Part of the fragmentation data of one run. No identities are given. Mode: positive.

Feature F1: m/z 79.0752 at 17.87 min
strong (>30%): 61.011 63.998
medium (5-30%): 62.018
weak (<5%): 62.990

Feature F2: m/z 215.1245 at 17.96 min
strong (>30%): 215.125
weak (<5%): 74.096 95.085 145.101 159.080 159.116 171.116 173.096 187.147 197.132

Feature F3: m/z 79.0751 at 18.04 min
strong (>30%): 61.011 63.998
medium (5-30%): 62.018
weak (<5%): 62.990

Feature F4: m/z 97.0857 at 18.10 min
strong (>30%): 55.018 55.054 56.050 67.054 69.045 69.070 71.001 79.054

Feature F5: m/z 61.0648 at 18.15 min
strong (>30%): 61.065
medium (5-30%): 61.040
weak (<5%): 61.087

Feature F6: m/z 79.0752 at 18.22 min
strong (>30%): 61.011 63.998
medium (5-30%): 62.019
weak (<5%): 62.990

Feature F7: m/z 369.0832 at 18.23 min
strong (>30%): 80.948 142.938 311.125
medium (5-30%): 121.101 351.231
weak (<5%): 95.085 323.201 323.236 341.128 351.194

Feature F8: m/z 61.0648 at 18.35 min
strong (>30%): 61.065
medium (5-30%): 61.040

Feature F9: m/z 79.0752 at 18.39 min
strong (>30%): 61.011 63.998
medium (5-30%): 62.018
weak (<5%): 62.990

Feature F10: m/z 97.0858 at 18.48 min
strong (>30%): 55.054 67.046 69.045 69.070 79.054
medium (5-30%): 63.042

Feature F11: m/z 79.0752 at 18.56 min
strong (>30%): 61.011 63.998
medium (5-30%): 62.018
weak (<5%): 62.990

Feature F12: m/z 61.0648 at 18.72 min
strong (>30%): 61.065
medium (5-30%): 61.040
weak (<5%): 61.087

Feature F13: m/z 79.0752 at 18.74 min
strong (>30%): 61.011 63.998
medium (5-30%): 62.018
weak (<5%): 62.990

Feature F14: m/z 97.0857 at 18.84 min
strong (>30%): 55.018 55.054 56.050 69.045 69.070 75.914 79.054

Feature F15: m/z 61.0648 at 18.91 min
strong (>30%): 61.065
medium (5-30%): 61.040 61.084

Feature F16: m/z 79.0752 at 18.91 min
strong (>30%): 61.011 63.998
medium (5-30%): 62.018
weak (<5%): 62.990

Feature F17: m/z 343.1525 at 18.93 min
strong (>30%): 240.231
medium (5-30%): 142.938 163.075 311.125

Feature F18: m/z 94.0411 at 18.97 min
strong (>30%): 94.041
medium (5-30%): 66.046
weak (<5%): 53.039 65.038

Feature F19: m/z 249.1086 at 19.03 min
strong (>30%): 161.096 249.109
medium (5-30%): 150.067 176.119 189.164 193.122 231.174
weak (<5%): 118.077 133.101 203.179

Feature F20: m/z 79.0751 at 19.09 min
strong (>30%): 61.011 63.998
medium (5-30%): 62.018
weak (<5%): 62.990

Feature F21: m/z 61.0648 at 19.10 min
strong (>30%): 61.065
medium (5-30%): 61.040 61.084

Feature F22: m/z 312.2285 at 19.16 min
strong (>30%): 142.938
medium (5-30%): 98.984 143.937
weak (<5%): 155.046

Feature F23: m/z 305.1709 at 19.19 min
strong (>30%): 305.171
weak (<5%): 81.070 95.085 117.036 227.179 259.205 260.991 287.201 287.236 291.001

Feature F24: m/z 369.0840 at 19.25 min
strong (>30%): 80.948 311.125
medium (5-30%): 142.938
weak (<5%): 337.177 351.232

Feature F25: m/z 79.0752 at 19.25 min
strong (>30%): 61.011 63.998
medium (5-30%): 62.018
weak (<5%): 62.990

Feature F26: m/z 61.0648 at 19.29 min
strong (>30%): 61.065
medium (5-30%): 61.040 61.084

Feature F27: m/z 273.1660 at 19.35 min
strong (>30%): 273.166
medium (5-30%): 255.174
weak (<5%): 213.163 227.179

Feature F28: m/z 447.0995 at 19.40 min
strong (>30%): 311.125
medium (5-30%): 90.976 142.938
weak (<5%): 329.135

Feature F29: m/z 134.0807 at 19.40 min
strong (>30%): 134.081
medium (5-30%): 56.050 57.034 79.054 86.060 104.070 116.070
weak (<5%): 69.067 72.081 121.973

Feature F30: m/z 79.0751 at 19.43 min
strong (>30%): 61.011 63.998
medium (5-30%): 62.018
weak (<5%): 62.990

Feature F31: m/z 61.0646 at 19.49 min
strong (>30%): 61.065
medium (5-30%): 61.040 61.084

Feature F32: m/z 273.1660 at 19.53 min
strong (>30%): 273.166
medium (5-30%): 227.179 255.173
weak (<5%): 90.976 95.085 157.101 171.116 185.132 241.029 255.209

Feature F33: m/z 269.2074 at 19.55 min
strong (>30%): 269.208
weak (<5%): 57.070 69.070 95.085 97.101 107.085 109.101 123.116 163.148 219.210

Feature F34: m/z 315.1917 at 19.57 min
strong (>30%): 315.192
weak (<5%): 91.977 114.961 145.101 171.023 187.111 209.942 209.953 259.108 269.189

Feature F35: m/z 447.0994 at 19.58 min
strong (>30%): 311.125
medium (5-30%): 90.977 142.938

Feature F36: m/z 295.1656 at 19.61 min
strong (>30%): 295.166
medium (5-30%): 81.070 90.976 95.085 103.075 212.770 221.115
weak (<5%): 76.949 135.117 220.181

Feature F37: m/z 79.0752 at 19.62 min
strong (>30%): 61.011 63.998
medium (5-30%): 62.018
weak (<5%): 62.990

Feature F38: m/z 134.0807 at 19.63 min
strong (>30%): 116.070 134.081
medium (5-30%): 56.050 57.034 79.054 86.060 104.070
weak (<5%): 102.054 106.065 119.975

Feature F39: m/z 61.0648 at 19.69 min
strong (>30%): 61.065
medium (5-30%): 61.040 61.084

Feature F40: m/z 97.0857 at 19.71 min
strong (>30%): 55.054 69.045 69.070

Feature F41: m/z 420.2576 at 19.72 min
strong (>30%): 420.263
medium (5-30%): 75.094 101.049 124.035 130.940 240.026 326.174 411.008

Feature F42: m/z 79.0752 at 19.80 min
strong (>30%): 61.011 63.998
medium (5-30%): 62.018
weak (<5%): 62.990

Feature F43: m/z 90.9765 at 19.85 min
strong (>30%): 62.982 65.039 73.084
medium (5-30%): 51.040 90.977

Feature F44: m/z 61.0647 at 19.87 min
strong (>30%): 61.065
medium (5-30%): 61.040 61.084

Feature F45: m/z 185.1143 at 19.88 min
strong (>30%): 185.115
medium (5-30%): 139.042
weak (<5%): 57.070 76.934 114.961 143.085 153.088 162.913

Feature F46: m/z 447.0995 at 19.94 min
strong (>30%): 311.125
medium (5-30%): 90.976 142.938

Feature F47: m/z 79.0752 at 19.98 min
strong (>30%): 61.011 63.998
medium (5-30%): 62.018
weak (<5%): 62.990

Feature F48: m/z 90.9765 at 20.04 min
strong (>30%): 62.982 64.077 65.039 72.038 73.084

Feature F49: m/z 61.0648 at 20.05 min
strong (>30%): 61.065
medium (5-30%): 61.040 61.084

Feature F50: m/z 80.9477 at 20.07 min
strong (>30%): 65.993 79.054 80.948
medium (5-30%): 53.039 63.006

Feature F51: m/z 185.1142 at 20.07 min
strong (>30%): 185.115
medium (5-30%): 139.042
weak (<5%): 54.045 106.964 117.979 157.101

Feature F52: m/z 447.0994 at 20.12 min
strong (>30%): 311.125
medium (5-30%): 90.976 142.938

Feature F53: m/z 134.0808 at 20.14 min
strong (>30%): 134.081
medium (5-30%): 56.050 57.034 86.060 104.070 106.004 106.065 116.070
weak (<5%): 119.975 131.862

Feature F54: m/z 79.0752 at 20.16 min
strong (>30%): 61.011 63.998
medium (5-30%): 62.018
weak (<5%): 62.990

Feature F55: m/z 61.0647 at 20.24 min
strong (>30%): 61.065
medium (5-30%): 61.040 61.084

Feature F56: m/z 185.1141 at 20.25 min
strong (>30%): 185.114
medium (5-30%): 139.041
weak (<5%): 117.979

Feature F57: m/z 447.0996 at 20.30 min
strong (>30%): 311.125
medium (5-30%): 90.977 142.938

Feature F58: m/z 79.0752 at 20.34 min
strong (>30%): 61.011 63.998
medium (5-30%): 62.018
weak (<5%): 62.990

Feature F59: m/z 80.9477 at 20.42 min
strong (>30%): 79.054 80.948
medium (5-30%): 53.039 63.006 65.993

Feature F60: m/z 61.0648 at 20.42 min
strong (>30%): 61.065
medium (5-30%): 61.040 61.084

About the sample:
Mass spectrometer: Q Exactive HF
Extract: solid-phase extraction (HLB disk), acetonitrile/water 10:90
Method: LC-HRMS Q Exactive HF, positive mode
Material: river surface water
Setting: river, Luxembourg monitoring
Study: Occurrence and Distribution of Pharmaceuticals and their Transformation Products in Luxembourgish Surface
